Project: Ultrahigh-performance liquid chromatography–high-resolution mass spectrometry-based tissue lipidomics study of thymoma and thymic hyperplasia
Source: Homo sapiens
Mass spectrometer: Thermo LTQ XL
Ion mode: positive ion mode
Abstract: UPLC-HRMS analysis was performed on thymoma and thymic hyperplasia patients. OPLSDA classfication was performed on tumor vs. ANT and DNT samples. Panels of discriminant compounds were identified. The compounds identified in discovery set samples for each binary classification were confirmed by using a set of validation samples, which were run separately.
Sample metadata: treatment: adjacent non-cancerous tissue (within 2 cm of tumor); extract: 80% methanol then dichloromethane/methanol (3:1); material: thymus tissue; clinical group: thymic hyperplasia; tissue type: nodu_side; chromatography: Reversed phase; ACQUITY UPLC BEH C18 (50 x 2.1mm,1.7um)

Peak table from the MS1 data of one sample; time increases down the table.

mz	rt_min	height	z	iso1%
735.243	8.81	7.7e3	-	-
734.988	8.81	7.5e3	-	-
183.645	8.83	3.8e4	2	15
735.511	8.83	3.3e4	-	-
735.502	8.83	2.4e4	-	-
734.996	8.83	1.3e4	-	-
745.063	8.83	1.2e4	-	-
734.292	8.83	1.0e4	-	-
734.943	8.83	9.8e3	3	82
735.213	8.83	8.5e3	-	-
735.197	8.83	8.2e3	-	-
777.543	8.83	8.2e3	-	-
758.071	8.83	8.1e3	1	59
817.565	8.83	8.0e3	-	-
735.169	8.83	7.4e3	-	-
196.807	8.84	3.6e4	-	-
734.311	8.84	1.5e4	2	99
734.846	8.84	1.5e4	2	59
734.357	8.84	1.2e4	-	-
734.285	8.84	1.2e4	2	132
734.328	8.84	1.2e4	2	115
182.904	8.84	1.2e4	-	-
735.357	8.84	1.1e4	3	115
753.583	8.84	1.0e4	-	-
736.889	8.84	1.0e4	-	-
740.386	8.84	8.5e3	-	-
735.205	8.84	8.0e3	-	-
734.475	8.86	3.6e4	1	52
732.591	8.86	2.4e4	-	-
735.367	8.86	1.1e4	-	-
734.968	8.86	1.1e4	3	120
734.179	8.86	7.5e3	-	-
735.542	8.87	7.8e4	-	-
731.576	8.87	4.6e4	1	53
731.637	8.87	4.3e4	1	41
198.690	8.87	2.1e4	-	-
731.548	8.87	1.9e4	-	-
186.854	8.87	1.8e4	-	-
734.349	8.87	1.2e4	2	116
186.976	8.87	8.4e3	-	-
761.612	8.89	7.9e4	-	-
734.439	8.89	1.9e4	-	-
198.683	8.89	1.4e4	-	-
734.840	8.89	1.1e4	2	76
758.583	8.89	9.2e3	-	-
186.983	8.89	8.8e3	-	-
1125.857	8.89	8.6e3	-	-
731.587	8.90	5.5e4	-	-
731.641	8.90	4.3e4	1	41
734.490	8.90	2.6e4	-	-
730.537	8.90	2.0e4	-	-
760.872	8.90	1.7e4	-	-
718.574	8.90	1.7e4	1	58
734.718	8.90	1.4e4	1	70
166.019	8.90	1.4e4	-	-
761.124	8.90	1.4e4	-	-
761.291	8.90	1.0e4	-	-
760.187	8.90	7.4e3	-	-
755.519	8.90	7.4e3	-	-
760.517	8.92	8.1e4	1	52
760.453	8.92	2.8e4	-	-
760.433	8.92	2.6e4	1	77
760.354	8.92	2.0e4	-	-
760.279	8.92	1.5e4	1	62
761.221	8.92	1.3e4	-	-
166.130	8.92	1.3e4	-	-
761.236	8.92	1.1e4	-	-
761.845	8.92	1.1e4	1	62
196.726	8.92	8.1e3	-	-
196.805	8.93	3.5e4	-	-
761.805	8.93	1.3e4	-	-
763.609	8.95	3.7e4	-	-
760.891	8.95	2.8e4	1	32
760.288	8.95	2.0e4	-	-
760.272	8.95	1.7e4	1	55
761.039	8.95	1.4e4	3	99
761.011	8.95	1.2e4	3	95
760.167	8.95	1.2e4	-	-
761.079	8.95	1.1e4	-	-
760.257	8.95	1.0e4	-	-
198.679	8.95	7.4e3	-	-
190.148	8.96	5.3e4	-	-
768.549	8.96	4.2e4	1	50
196.801	8.96	3.4e4	-	-
760.857	8.96	2.5e4	2	54
776.538	8.96	2.0e4	-	-
169.021	8.96	2.0e4	-	-
760.319	8.96	1.9e4	2	102
760.922	8.96	1.7e4	2	100
760.298	8.96	1.7e4	-	-
794.752	8.96	1.6e4	-	-
760.342	8.96	1.6e4	1	72
761.160	8.96	1.6e4	3	175
771.572	8.96	1.5e4	-	-
759.583	8.96	1.5e4	-	-
760.243	8.96	1.4e4	-	-
965.964	8.96	1.4e4	-	-
760.177	8.96	1.3e4	-	-
761.113	8.96	1.2e4	3	167
760.940	8.96	1.2e4	3	143
756.553	8.96	1.1e4	-	-
761.256	8.96	9.2e3	-	-
766.713	8.96	9.1e3	-	-
565.536	8.96	8.9e3	-	-
734.593	8.98	5.7e4	-	-
762.569	8.98	3.2e4	-	-
273.493	8.98	2.2e4	-	-
190.274	8.98	2.0e4	-	-
763.029	8.98	1.7e4	-	-
761.041	8.98	1.6e4	-	-
429.320	8.98	1.6e4	-	-
760.965	8.98	1.2e4	3	111
761.147	8.98	1.1e4	3	193
761.201	8.98	1.1e4	-	-
241.493	8.98	1.0e4	-	-
760.983	8.98	9.7e3	3	189
762.795	8.98	9.5e3	-	-
760.264	8.98	9.0e3	-	-
810.654	8.99	3.0e4	1	54
198.688	8.99	2.3e4	-	-
760.416	8.99	2.2e4	3	122
731.630	8.99	2.1e4	1	48
876.550	8.99	2.1e4	-	-
168.909	8.99	1.9e4	-	-
241.497	8.99	1.0e4	-	-
190.811	8.99	7.7e3	-	-
760.446	9.01	3.6e4	3	80
761.675	9.01	2.8e4	-	-
760.382	9.01	2.5e4	3	136
761.472	9.01	2.4e4	-	-
762.549	9.01	2.4e4	-	-
760.809	9.01	2.3e4	2	57
760.407	9.01	2.2e4	2	67
760.366	9.01	2.1e4	2	83
810.721	9.01	1.8e4	-	-
196.251	9.01	1.6e4	-	-
810.473	9.01	1.5e4	-	-
761.779	9.01	1.1e4	-	-
196.722	9.01	1.1e4	-	-
761.026	9.01	1.0e4	3	136
761.162	9.01	9.8e3	3	222
832.591	9.01	9.4e3	-	-
762.766	9.01	8.6e3	-	-
796.582	9.01	8.3e3	2	111
190.650	9.01	8.2e3	-	-
768.565	9.01	8.1e3	-	-
315.420	9.01	7.9e3	-	-
795.573	9.01	7.8e3	-	-
760.636	9.02	7.8e4	1	55
760.524	9.02	6.9e4	-	-
760.790	9.02	3.3e4	1	40
760.374	9.02	2.4e4	3	162
190.399	9.02	2.4e4	-	-
760.330	9.02	2.1e4	2	125
761.448	9.02	2.1e4	-	-
760.390	9.02	2.1e4	3	183
760.893	9.02	1.7e4	-	-
760.281	9.02	1.6e4	-	-
761.379	9.02	1.4e4	3	132
761.185	9.02	1.4e4	-	-
811.536	9.02	1.4e4	1	81
762.335	9.02	1.4e4	-	-
760.209	9.02	1.2e4	-	-
760.971	9.02	1.2e4	3	109
761.018	9.02	1.1e4	3	146
760.949	9.02	1.0e4	-	-
811.578	9.04	6.0e4	-	-
760.661	9.04	5.9e4	1	45
782.564	9.04	5.3e4	1	47
196.802	9.04	4.7e4	-	-
761.652	9.04	4.3e4	-	-
283.741	9.04	3.8e4	-	-
760.399	9.04	2.9e4	3	131
198.694	9.04	2.3e4	-	-
760.956	9.04	1.9e4	2	85
761.890	9.04	1.5e4	-	-
760.307	9.04	1.4e4	-	-
810.398	9.04	1.1e4	3	128
760.231	9.04	1.1e4	-	-
760.935	9.04	1.0e4	3	80
760.199	9.04	1.0e4	-	-
820.617	9.04	1.0e4	-	-
762.958	9.04	7.8e3	-	-
760.688	9.05	5.8e4	1	39
760.501	9.05	4.8e4	1	63
198.691	9.05	2.4e4	-	-
564.533	9.05	1.5e4	-	-
760.222	9.05	1.0e4	-	-
761.170	9.05	1.0e4	-	-
762.721	9.05	9.4e3	-	-
798.537	9.05	8.8e3	-	-
813.289	9.05	8.6e3	-	-
196.371	9.05	7.5e3	-	-
811.633	9.07	5.8e4	1	19
761.530	9.07	3.3e4	-	-
202.652	9.07	2.4e4	-	-
760.825	9.07	2.0e4	2	63
787.568	9.07	1.5e4	-	-
787.632	9.07	1.5e4	-	-
811.700	9.07	1.2e4	-	-
760.925	9.07	1.1e4	2	145
760.993	9.07	1.0e4	3	124
810.525	9.08	3.3e4	1	53
810.498	9.08	2.8e4	1	54
832.578	9.08	2.3e4	-	-
636.545	9.08	1.4e4	-	-
202.903	9.08	1.2e4	-	-
429.336	9.08	1.1e4	-	-
706.573	9.08	1.1e4	-	-
761.838	9.08	1.0e4	-	-
772.073	9.08	9.8e3	-	-
196.883	9.08	8.3e3	-	-
760.647	9.10	9.4e4	-	-
760.533	9.10	8.9e4	1	44
810.667	9.10	4.8e4	1	53
810.537	9.10	4.5e4	1	52
810.657	9.10	3.7e4	1	50
810.490	9.10	1.8e4	1	46
848.555	9.10	1.6e4	1	32
760.988	9.10	1.3e4	-	-
810.459	9.10	1.3e4	3	92
810.425	9.10	1.2e4	3	114
795.570	9.10	1.1e4	-	-
198.684	9.10	1.1e4	-	-
810.572	9.11	8.3e4	-	-
810.711	9.11	2.4e4	-	-
761.400	9.11	1.6e4	-	-
810.739	9.11	1.3e4	-	-
761.767	9.11	9.3e3	-	-
836.639	9.11	8.3e3	-	-
796.618	9.13	4.3e4	-	-
811.563	9.13	3.0e4	-	-
810.517	9.13	2.3e4	1	56
760.877	9.13	7.8e3	-	-
760.648	9.14	5.0e4	-	-
760.861	9.14	1.1e4	-	-
810.682	9.16	3.2e4	1	45
810.668	9.16	3.1e4	1	47
810.541	9.16	2.9e4	-	-
794.568	9.16	2.3e4	-	-
762.555	9.16	1.3e4	-	-
760.271	9.16	1.3e4	-	-
833.581	9.16	1.1e4	-	-
777.546	9.16	9.9e3	-	-
926.566	9.16	9.5e3	-	-
760.287	9.16	8.7e3	-	-
786.522	9.17	1.4e4	-	-
734.591	9.19	1.4e4	-	-
786.758	9.19	8.2e3	-	-
797.622	9.20	2.0e4	1	31
932.619	9.20	1.7e4	1	43
783.607	9.20	1.1e4	-	-
784.584	9.20	1.1e4	-	-
810.694	9.22	8.1e3	-	-
125.107	9.23	8.0e3	-	-
702.542	9.25	2.5e4	1	53
186.043	9.25	7.5e3	-	-
662.570	9.26	3.1e4	1	35
782.604	9.26	2.9e4	-	-
196.804	9.26	1.9e4	-	-
720.552	9.26	1.9e4	1	53
608.523	9.26	1.9e4	1	41
862.627	9.26	1.3e4	-	-
759.572	9.26	1.1e4	-	-
126.054	9.26	9.3e3	-	-
145.169	9.28	2.8e4	-	-
174.160	9.30	3.6e4	-	-
113.107	9.30	3.2e4	-	-
429.403	9.30	2.2e4	1	30
708.509	9.30	1.8e4	1	60
115.122	9.30	1.8e4	-	-
117.138	9.30	1.5e4	-	-
906.603	9.30	1.5e4	1	57
436.340	9.30	1.3e4	-	-
274.274	9.30	1.2e4	-	-
539.532	9.30	1.1e4	-	-
358.367	9.30	1.1e4	-	-
550.554	9.30	1.0e4	1	42
863.631	9.31	8.4e3	-	-
302.305	9.31	8.3e3	-	-
583.586	9.33	2.6e4	1	31
609.602	9.34	4.0e4	1	38
746.569	9.34	3.7e4	-	-
538.529	9.34	2.8e4	-	-
782.611	9.36	1.2e4	-	-
874.571	9.37	1.2e4	-	-
103.122	9.37	8.0e3	-	-
747.572	9.41	1.6e4	-	-
787.237	9.41	9.8e3	-	-
787.004	9.41	8.1e3	-	-
788.583	9.42	3.5e4	-	-
786.465	9.42	3.2e4	-	-
789.130	9.42	7.4e3	-	-
786.713	9.44	5.7e4	1	50
786.482	9.44	4.4e4	1	61
787.539	9.44	4.2e4	1	58
824.552	9.44	1.7e4	-	-
789.096	9.44	9.3e3	-	-
537.533	9.44	7.9e3	-	-
786.508	9.45	6.1e4	1	51
786.490	9.45	6.1e4	-	-
786.723	9.45	4.7e4	-	-
174.691	9.45	4.6e4	-	-
787.529	9.45	4.0e4	-	-
786.307	9.45	2.1e4	1	54
821.579	9.45	1.6e4	2	114
786.229	9.45	1.3e4	-	-
198.684	9.45	9.3e3	-	-
786.072	9.45	9.0e3	-	-
786.453	9.47	4.5e4	3	81
789.627	9.47	3.3e4	1	68
786.750	9.47	3.3e4	1	57
786.405	9.47	2.7e4	3	173
787.449	9.47	2.5e4	3	98
786.869	9.47	2.3e4	1	47
786.339	9.47	2.3e4	2	91
786.289	9.47	2.2e4	1	39
797.586	9.47	1.8e4	-	-
785.604	9.47	1.7e4	-	-
787.013	9.47	1.3e4	3	96
786.973	9.47	1.1e4	3	101
786.032	9.47	1.0e4	-	-
198.686	9.47	1.0e4	-	-
785.950	9.47	7.8e3	-	-
1036.547	9.47	7.7e3	-	-
786.473	9.48	4.6e4	1	58
196.803	9.48	2.8e4	-	-
786.299	9.48	2.2e4	2	111
786.898	9.48	2.0e4	2	79
786.255	9.48	1.7e4	1	69
786.221	9.48	1.7e4	-	-
789.169	9.48	1.5e4	1	54
786.955	9.48	1.4e4	2	109
786.200	9.48	1.3e4	-	-
787.923	9.48	1.3e4	-	-
786.063	9.48	1.1e4	-	-
788.001	9.48	1.0e4	2	104
789.033	9.48	9.4e3	-	-
787.990	9.48	9.4e3	2	113
787.957	9.48	9.0e3	3	107
788.034	9.48	8.9e3	-	-
780.235	9.48	8.9e3	-	-
788.820	9.48	8.6e3	-	-
786.013	9.48	8.5e3	-	-
806.072	9.48	8.5e3	-	-
681.481	9.48	8.4e3	-	-
1190.896	9.48	7.9e3	2	129
789.421	9.48	7.4e3	-	-
787.683	9.50	3.7e4	-	-
692.521	9.50	3.5e4	1	45
196.778	9.50	3.1e4	-	-
787.737	9.50	2.3e4	1	53
273.493	9.50	2.2e4	-	-
787.885	9.50	1.6e4	1	63
787.027	9.50	1.5e4	3	89
787.054	9.50	1.4e4	1	55
788.129	9.50	1.4e4	-	-
787.132	9.50	1.3e4	3	147
787.845	9.50	1.2e4	3	78
786.946	9.50	1.1e4	3	99
788.907	9.50	1.1e4	2	73
174.913	9.50	1.1e4	-	-
785.997	9.50	9.1e3	-	-
788.459	9.50	9.1e3	1	54
786.998	9.50	8.5e3	3	136
789.197	9.50	8.3e3	-	-
789.806	9.50	8.1e3	-	-
238.094	9.50	7.8e3	-	-
808.578	9.51	9.1e4	1	51
174.691	9.51	6.4e4	-	-
174.803	9.51	5.9e4	-	-
196.652	9.51	5.4e4	2	18
786.355	9.51	3.1e4	3	216
283.741	9.51	3.1e4	-	-
786.319	9.51	2.7e4	2	83
196.903	9.51	2.3e4	-	-
786.363	9.51	2.3e4	2	116
787.724	9.51	2.2e4	1	66
786.280	9.51	2.0e4	1	42
786.913	9.51	1.8e4	3	74
786.123	9.51	1.5e4	-	-
786.190	9.51	1.4e4	1	78
786.081	9.51	1.2e4	3	189
789.230	9.51	1.2e4	3	76
787.911	9.51	1.2e4	-	-
788.863	9.51	1.2e4	3	80
786.104	9.51	1.1e4	1	80
785.640	9.51	1.1e4	2	131
788.439	9.51	1.1e4	-	-
786.003	9.51	1.0e4	3	229
788.850	9.51	1.0e4	2	64
786.096	9.51	1.0e4	-	-
793.047	9.51	9.4e3	1	64
788.014	9.51	9.3e3	3	94
785.955	9.51	9.2e3	-	-
853.599	9.51	8.7e3	-	-
785.839	9.51	8.5e3	3	134
1142.256	9.51	7.9e3	-	-
787.942	9.51	7.7e3	3	125
196.885	9.51	7.4e3	-	-
